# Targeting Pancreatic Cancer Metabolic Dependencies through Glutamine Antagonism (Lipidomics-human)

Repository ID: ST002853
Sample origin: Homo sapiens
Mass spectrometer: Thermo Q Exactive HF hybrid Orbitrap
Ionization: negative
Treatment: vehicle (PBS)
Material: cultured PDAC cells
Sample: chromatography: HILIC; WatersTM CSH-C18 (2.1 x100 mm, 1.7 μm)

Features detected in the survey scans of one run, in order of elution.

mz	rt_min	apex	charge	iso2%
606.7771	24.50	1.9e4	-	-
553.7953	24.50	1.9e4	-	-
77.7542	24.53	1.8e4	-	-
397.8585	24.55	7.7e4	1	-
94.9959	24.55	5.3e4	-	-
90.9858	24.55	4.5e4	-	-
121.5314	24.55	2.3e4	-	-
95.0082	24.55	1.8e4	-	-
417.8541	24.57	9.5e4	-	-
107.9328	24.57	7.9e4	-	-
122.9907	24.57	3.6e4	-	-
114.9366	24.57	2.9e4	-	-
162.9204	24.60	5.6e4	-	-
122.9410	24.60	4.9e4	-	-
90.9542	24.60	4.0e4	-	-
523.8178	24.60	3.6e4	-	-
162.9962	24.62	8.5e4	-	-
556.8039	24.62	4.1e4	-	-
91.0362	24.62	2.9e4	-	-
118.0079	24.62	1.9e4	-	-
77.7763	24.65	3.1e4	-	-
526.8261	24.65	2.0e4	-	-
96.9693	24.67	2.0e4	-	-
156.9773	24.67	2.0e4	-	-
76.9810	24.67	1.9e4	-	-
121.4849	24.70	6.5e4	-	-
77.7530	24.70	5.5e4	-	-
77.7760	24.70	5.3e4	-	-
77.7870	24.70	3.8e4	-	-
121.4627	24.70	3.7e4	-	-
77.7416	24.70	3.2e4	-	-
114.9366	24.70	2.3e4	-	-
121.5295	24.73	6.1e4	-	-
121.5075	24.73	6.0e4	-	-
486.2002	24.73	2.0e4	-	-
77.7644	24.75	1.9e4	-	-
100.9658	24.77	6.9e4	-	-
101.0022	24.77	5.8e4	-	-
121.4639	24.77	5.1e4	-	-
140.9461	24.77	4.9e4	-	-
